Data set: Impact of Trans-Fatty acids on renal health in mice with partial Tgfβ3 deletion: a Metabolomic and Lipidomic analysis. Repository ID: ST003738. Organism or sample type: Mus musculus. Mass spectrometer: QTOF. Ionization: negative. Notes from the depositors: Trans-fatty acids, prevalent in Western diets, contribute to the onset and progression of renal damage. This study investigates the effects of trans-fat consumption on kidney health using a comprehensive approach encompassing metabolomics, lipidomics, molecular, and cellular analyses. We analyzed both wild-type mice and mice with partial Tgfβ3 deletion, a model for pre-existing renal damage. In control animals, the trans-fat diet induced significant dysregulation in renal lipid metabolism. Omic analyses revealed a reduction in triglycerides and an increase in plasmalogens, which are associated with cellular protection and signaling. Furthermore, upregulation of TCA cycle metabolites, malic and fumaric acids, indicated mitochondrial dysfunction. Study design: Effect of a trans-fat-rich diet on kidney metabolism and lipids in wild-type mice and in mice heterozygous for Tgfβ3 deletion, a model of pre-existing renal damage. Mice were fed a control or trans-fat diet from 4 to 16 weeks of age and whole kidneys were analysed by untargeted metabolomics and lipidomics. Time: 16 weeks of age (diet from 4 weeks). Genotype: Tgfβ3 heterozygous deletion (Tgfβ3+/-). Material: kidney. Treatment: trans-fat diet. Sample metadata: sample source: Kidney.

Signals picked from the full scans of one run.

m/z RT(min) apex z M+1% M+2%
920.461 15.16 9.8e2 - - -
1023.515 15.18 9.4e2 - - -
800.956 15.18 9.0e2 - - -
949.561 15.20 9.9e2 1 85 -
858.607 15.23 1.7e3 - - -
1004.687 15.23 9.9e2 - - -
976.131 15.25 2.1e3 - - -
970.480 15.25 1.2e3 - - -
600.512 15.25 1.1e3 - - -
977.512 15.25 1.0e3 1 73 -
834.570 15.26 3.1e3 1 57 -
1140.761 15.26 1.6e3 1 59 -
692.478 15.28 1.9e3 1 36 88
709.463 15.28 1.7e3 - - -
986.455 15.28 1.5e3 - - -
678.529 15.28 1.3e3 - - -
924.559 15.28 1.3e3 - - -
989.523 15.28 1.0e3 - - -
821.635 15.28 1.0e3 - - -
728.558 15.28 1.0e3 - - -
829.095 15.28 1.0e3 - - -
627.531 15.28 9.5e2 - - -
928.562 15.30 1.5e3 1 65 -
977.501 15.30 1.2e3 1 62 -
906.506 15.30 1.1e3 - - -
979.129 15.30 9.7e2 - - -
918.456 15.31 3.1e3 1 48 -
917.451 15.31 2.8e3 - - -
903.485 15.31 1.3e3 1 65 -
935.525 15.31 9.7e2 - - -
959.457 15.31 9.3e2 - - -
1004.044 15.33 1.5e3 2 116 -
130.944 15.35 9.7e2 - - -
976.495 15.36 1.8e3 - - -
902.492 15.36 1.6e3 - - -
952.499 15.36 1.6e3 - - -
1150.745 15.36 1.6e3 1 74 -
872.456 15.36 1.1e3 1 64 -
819.620 15.36 9.7e2 - - -
327.233 15.36 9.1e2 - - -
156.894 15.36 8.8e2 - - -
821.558 15.38 1.8e3 - - -
990.545 15.38 9.4e2 - - -
848.454 15.38 8.8e2 - - -
674.512 15.40 3.3e3 1 41 -
921.492 15.40 9.4e2 - - -
935.467 15.41 1.9e3 1 95 59
128.933 15.41 1.0e3 - - -
90.998 15.41 9.0e2 - - -
893.453 15.43 2.8e3 - - -
998.565 15.43 1.6e3 1 56 -
376.928 15.43 9.4e2 - - -
926.512 15.45 2.4e3 1 57 -
962.447 15.45 1.2e3 - - -
961.445 15.45 1.0e3 - - -
892.472 15.45 9.1e2 - - -
447.064 15.45 9.0e2 - - -
842.587 15.45 8.9e2 - - -
894.457 15.46 3.1e3 1 51 -
946.485 15.46 1.1e3 - - -
967.552 15.46 1.0e3 1 61 -
819.531 15.46 1.0e3 - - -
1030.703 15.46 9.7e2 1 65 -
994.498 15.46 8.9e2 1 75 -
946.577 15.48 3.7e3 1 56 -
877.589 15.48 3.5e3 - - -
1014.551 15.48 1.4e3 1 64 -
676.527 15.48 1.2e3 - - -
872.491 15.48 1.0e3 - - -
888.468 15.50 1.4e3 1 58 60
940.480 15.50 9.0e2 - - -
878.509 15.51 3.2e3 1 50 -
887.465 15.51 1.5e3 - - -
912.560 15.51 1.0e3 - - -
920.477 15.53 1.1e3 - - -
499.969 15.55 1.1e3 - - -
822.560 15.55 1.0e3 - - -
852.518 15.56 1.1e3 - - -
850.501 15.58 1.1e3 - - -
303.233 15.60 2.7e3 - - -
880.519 15.60 2.0e3 1 56 -
943.488 15.60 1.6e3 1 52 -
1534.088 15.60 1.4e3 1 89 47
824.498 15.61 1.4e3 - - -
928.517 15.61 1.4e3 - - -
965.486 15.61 1.4e3 - - -
915.541 15.61 1.1e3 1 74 -
887.477 15.61 1.0e3 - - -
980.455 15.63 2.8e3 - - -
953.473 15.63 2.0e3 1 67 48
916.467 15.63 1.9e3 - - -
1170.772 15.63 8.8e2 1 78 -
864.512 15.65 3.2e3 1 50 -
851.516 15.65 1.8e3 - - -
882.566 15.65 1.3e3 - - -
874.515 15.65 1.0e3 - - -
988.692 15.66 2.4e3 1 62 -
970.500 15.68 2.7e3 1 64 -
979.451 15.68 2.2e3 - - -
1025.452 15.68 1.0e3 1 77 -
887.464 15.68 9.2e2 - - -
929.513 15.70 1.5e3 - - -
1032.474 15.70 9.8e2 1 49 -
964.483 15.71 2.3e3 - - -
914.535 15.71 2.0e3 - - -
981.458 15.73 1.4e3 1 68 -
283.264 15.73 1.3e3 - - -
1038.487 15.73 8.7e2 - - -
736.528 15.75 2.6e3 1 55 -
948.507 15.75 1.2e3 - - -
781.953 15.75 1.0e3 - - -
1047.437 15.75 8.9e2 - - -
240.061 15.76 2.7e3 - - -
1031.534 15.76 1.2e3 - - -
856.512 15.78 1.7e3 1 54 -
827.629 15.80 2.9e3 1 55 -
1007.538 15.81 1.3e3 - - -
976.518 15.81 9.3e2 - - -
903.603 15.81 9.0e2 - - -
990.564 15.83 2.6e3 - - -
820.564 15.83 1.5e3 - - -
1048.442 15.83 1.0e3 - - -
1032.536 15.83 8.7e2 - - -
882.581 15.85 1.5e3 - - -
960.545 15.85 1.1e3 1 69 -
1000.522 15.85 9.0e2 - - -
373.045 15.86 1.5e3 - - -
850.579 15.86 1.1e3 - - -
1014.707 15.88 2.0e3 - - -
845.561 15.88 1.0e3 - - -
704.554 15.90 1.8e3 - - -
735.475 15.90 1.5e3 - - -
991.565 15.90 1.5e3 1 59 -
966.563 15.91 2.9e3 - - -
956.550 15.91 1.6e3 - - -
718.495 15.91 1.4e3 1 55 69
985.543 15.91 9.9e2 - - -
1023.532 15.91 9.0e2 - - -
241.058 15.93 1.6e3 - - -
1015.711 15.93 1.2e3 - - -
798.539 15.93 9.3e2 - - -
166.042 15.93 9.3e2 - - -
653.547 15.95 9.0e2 - - -
984.538 15.96 1.5e3 - - -
846.454 15.96 9.6e2 - - -
955.549 15.98 2.2e3 - - -
905.577 15.98 1.4e3 - - -
1015.544 15.98 1.2e3 - - -
156.894 15.98 9.1e2 - - -
890.572 16.00 2.1e3 - - -
962.469 16.00 1.3e3 - - -
376.928 16.00 9.7e2 - - -
976.520 16.00 8.7e2 - - -
955.453 16.01 2.2e3 1 61 -
1023.439 16.01 1.5e3 1 71 -
969.490 16.01 1.2e3 - - -
1035.542 16.01 9.4e2 - - -
705.555 16.01 8.9e2 - - -
884.519 16.01 8.6e2 - - -
896.608 16.03 1.3e3 - - -
904.111 16.03 1.2e3 - - -
819.592 16.03 1.1e3 - - -
974.568 16.05 2.7e3 1 65 -
718.537 16.05 2.5e3 1 41 -
910.453 16.05 2.1e3 - - -
1058.549 16.05 9.7e2 - - -
941.473 16.05 9.2e2 - - -
1042.554 16.06 1.2e3 - - -
891.568 16.06 9.1e2 - - -
818.585 16.08 1.9e3 - - -
944.573 16.08 1.1e3 - - -
969.558 16.08 1.0e3 - - -
913.569 16.10 1.5e3 - - -
110.981 16.10 1.4e3 - - -
930.644 16.10 1.2e3 1 69 -
656.583 16.10 9.5e2 - - -
814.538 16.10 8.9e2 - - -
121.029 16.10 8.6e2 - - -
901.503 16.11 2.3e3 - - -
905.567 16.11 1.2e3 - - -
842.604 16.11 9.3e2 - - -
1028.541 16.13 1.1e3 - - -
1036.547 16.13 1.0e3 - - -
703.545 16.15 2.8e3 - - -
968.485 16.15 1.7e3 - - -
894.481 16.15 1.6e3 - - -
904.577 16.15 1.4e3 - - -
909.455 16.15 1.1e3 - - -
896.565 16.16 1.2e3 - - -
895.567 16.18 1.2e3 - - -
771.566 16.18 1.2e3 - - -
884.626 16.18 9.8e2 - - -
771.522 16.18 9.6e2 - - -
1028.057 16.20 1.3e3 2 111 -
928.557 16.20 1.1e3 - - -
939.600 16.20 9.1e2 - - -
1005.052 16.21 2.9e3 2 118 -
872.613 16.21 1.6e3 - - -
754.476 16.21 1.6e3 - - -
848.574 16.21 1.0e3 - - -
581.968 16.21 9.8e2 - - -
381.232 16.21 8.9e2 - - -
283.264 16.21 8.8e2 - - -
727.474 16.23 2.8e3 - - -
967.559 16.23 1.7e3 - - -
926.571 16.25 3.3e3 - - -
178.978 16.25 2.3e3 - - -
853.643 16.25 2.0e3 - - -
751.473 16.25 1.3e3 - - -
762.369 16.25 1.3e3 - - -
988.539 16.25 9.3e2 - - -
765.526 16.25 8.7e2 - - -
753.474 16.26 3.8e3 - - -
772.398 16.26 2.6e3 - - -
777.474 16.26 1.4e3 1 52 -
796.399 16.26 1.4e3 - - -
831.950 16.26 1.3e3 - - -
783.429 16.26 1.2e3 - - -
294.181 16.26 9.6e2 - - -
871.606 16.28 2.9e3 - - -
806.427 16.28 1.3e3 1 53 -
758.418 16.28 1.1e3 - - -
680.582 16.28 1.0e3 - - -
774.398 16.30 1.2e3 - - -
768.447 16.30 1.1e3 - - -
782.426 16.31 2.5e3 - - -
730.573 16.31 2.5e3 - - -
927.573 16.31 1.9e3 1 59 -
739.496 16.31 1.3e3 - - -
764.368 16.31 9.9e2 - - -
874.577 16.33 2.9e3 1 53 -
826.640 16.33 2.9e3 - - -
728.478 16.33 1.4e3 - - -
904.573 16.33 1.3e3 - - -
920.553 16.33 1.2e3 1 67 -
1106.756 16.33 1.2e3 1 70 -
725.479 16.33 1.1e3 - - -
447.064 16.33 8.9e2 - - -
1042.670 16.35 1.9e3 1 75 -
225.007 16.35 1.6e3 - - -
773.401 16.35 1.2e3 - - -
861.547 16.36 3.0e3 - - -
787.589 16.36 1.7e3 - - -
921.478 16.36 1.2e3 - - -
1046.493 16.36 1.0e3 - - -
226.027 16.36 9.8e2 - - -
473.284 16.38 2.2e3 - - -
988.461 16.38 1.4e3 1 66 -
731.576 16.38 1.4e3 - - -
942.557 16.38 1.1e3 - - -
1173.759 16.38 9.6e2 - - -
888.674 16.38 8.7e2 - - -
978.507 16.40 2.2e3 1 61 35
987.461 16.40 1.1e3 - - -
920.473 16.41 2.8e3 - - -
919.468 16.41 2.4e3 - - -
904.505 16.41 1.7e3 1 81 -
1005.538 16.41 9.6e2 - - -
1056.449 16.41 8.8e2 - - -
936.528 16.43 1.2e3 1 86 -
937.477 16.43 9.8e2 - - -
874.471 16.43 9.4e2 - - -
134.988 16.45 2.3e3 - - -
928.530 16.45 1.7e3 1 56 -
994.560 16.45 1.3e3 - - -
972.495 16.45 1.3e3 - - -
352.856 16.45 1.0e3 - - -
908.515 16.45 8.7e2 - - -
763.546 16.46 1.0e3 - - -
930.509 16.46 9.1e2 - - -
924.592 16.48 3.8e3 1 59 -
780.562 16.48 3.6e3 1 54 -
979.130 16.48 1.4e3 - - -
992.576 16.48 1.3e3 - - -
1036.472 16.48 8.6e2 - - -
1178.779 16.50 1.1e3 - - -
254.935 16.50 1.1e3 - - -
795.542 16.51 2.2e3 - - -
912.539 16.51 1.5e3 - - -
761.496 16.53 1.5e3 - - -
746.510 16.53 1.2e3 - - -
938.482 16.53 1.1e3 1 68 -
97.932 16.53 9.1e2 - - -
800.661 16.53 9.0e2 - - -
862.528 16.55 1.7e3 - - -
948.497 16.55 1.5e3 - - -
956.518 16.55 1.1e3 - - -
848.532 16.55 1.0e3 - - -
1032.452 16.55 9.7e2 1 81 -
880.512 16.56 2.1e3 - - -
1088.922 16.56 1.5e3 - - -
895.469 16.58 3.1e3 - - -
964.463 16.58 1.7e3 1 53 48
963.460 16.58 1.4e3 - - -
913.520 16.58 9.2e2 - - -
896.473 16.60 3.1e3 1 48 34
852.656 16.60 1.5e3 - - -
954.507 16.61 2.7e3 1 55 -
842.668 16.61 1.2e3 - - -
814.544 16.61 8.7e2 - - -
913.576 16.63 2.3e3 - - -
990.708 16.63 2.2e3 1 62 -
881.505 16.63 1.3e3 1 54 -
932.515 16.63 1.1e3 - - -
850.470 16.63 1.1e3 - - -
695.545 16.63 8.8e2 - - -
1022.494 16.65 1.1e3 - - -
747.560 16.66 1.7e3 - - -
955.522 16.66 1.5e3 - - -
1016.482 16.66 9.8e2 - - -
914.576 16.68 1.4e3 1 50 -
729.473 16.68 1.4e3 - - -
1014.573 16.68 1.0e3 - - -
1000.507 16.68 8.9e2 - - -
946.588 16.70 3.7e3 1 53 94
1016.576 16.70 1.3e3 1 61 -
911.560 16.70 1.3e3 - - -
876.498 16.70 9.3e2 - - -
748.398 16.71 1.4e3 - - -
165.939 16.71 1.1e3 - - -
908.596 16.73 2.0e3 1 49 -
492.970 16.73 9.6e2 - - -
844.650 16.75 3.7e3 1 57 -
798.645 16.76 1.9e3 1 48 -
995.564 16.76 9.3e2 - - -
788.384 16.78 2.1e3 1 48 80
163.924 16.78 1.5e3 - - -
872.681 16.78 1.2e3 - - -
146.956 16.78 9.5e2 - - -
128.933 16.78 9.3e2 - - -
727.490 16.78 8.7e2 - - -
933.601 16.80 1.7e3 - - -
753.490 16.81 3.7e3 1 49 -
1032.719 16.81 1.8e3 1 81 -
765.515 16.83 1.5e3 - - -
1017.727 16.83 1.0e3 - - -
194.989 16.83 9.9e2 - - -
821.553 16.83 9.2e2 - - -
932.597 16.85 3.0e3 - - -
809.444 16.85 2.1e3 1 35 -
978.533 16.85 1.1e3 1 57 87
1010.552 16.85 9.8e2 - - -
381.232 16.86 9.0e2 - - -
876.677 16.88 2.1e3 1 63 -
751.493 16.88 1.4e3 1 60 -
818.463 16.88 1.1e3 - - -
68.996 16.88 1.0e3 - - -
914.570 16.88 1.0e3 - - -
930.563 16.88 9.9e2 1 67 -
801.414 16.88 9.3e2 - - -
717.439 16.88 9.0e2 - - -
803.489 16.90 2.7e3 1 62 -
832.442 16.90 2.1e3 1 71 -
812.386 16.90 1.2e3 - - -
140.900 16.90 9.3e2 - - -
777.488 16.91 2.4e3 1 46 -
822.414 16.91 2.3e3 1 53 50
313.078 16.91 2.2e3 - - -
737.490 16.91 1.8e3 1 63 -
720.509 16.91 1.1e3 - - -
706.561 16.91 1.1e3 - - -
962.561 16.91 1.0e3 - - -
764.525 16.91 1.0e3 - - -
835.621 16.93 3.8e3 - - -
688.588 16.93 2.7e3 - - -
822.577 16.93 1.3e3 - - -
722.508 16.93 1.1e3 - - -
628.545 16.93 1.0e3 - - -
727.468 16.93 9.2e2 - - -
956.963 16.93 8.9e2 - - -
884.594 16.95 1.3e3 - - -
1178.777 16.95 1.2e3 1 69 -
655.564 16.95 9.0e2 - - -
814.383 16.95 8.8e2 - - -
886.550 16.96 1.7e3 - - -
1036.565 16.96 1.5e3 - - -
166.994 16.96 9.2e2 - - -
219.968 16.98 1.2e3 - - -
824.570 16.98 8.9e2 - - -
968.579 17.00 3.3e3 1 55 -
874.603 17.00 2.9e3 1 62 30
689.592 17.00 1.3e3 - - -
773.585 17.00 1.3e3 - - -
899.635 17.00 1.0e3 - - -
755.077 17.00 1.0e3 - - -
1001.586 17.00 9.0e2 - - -
800.557 17.01 2.2e3 1 48 -
965.618 17.01 2.0e3 1 69 -
902.600 17.01 1.9e3 1 36 -
902.113 17.01 1.5e3 - - -
890.581 17.01 1.5e3 - - -
795.466 17.01 1.0e3 - - -
1042.553 17.01 8.6e2 - - -
1009.552 17.03 1.1e3 - - -
1037.571 17.03 1.0e3 - - -
105.014 17.06 1.5e3 - - -
769.622 17.06 1.1e3 - - -
970.582 17.06 1.0e3 - - -
97.932 17.06 9.1e2 - - -
898.632 17.08 3.4e3 - - -
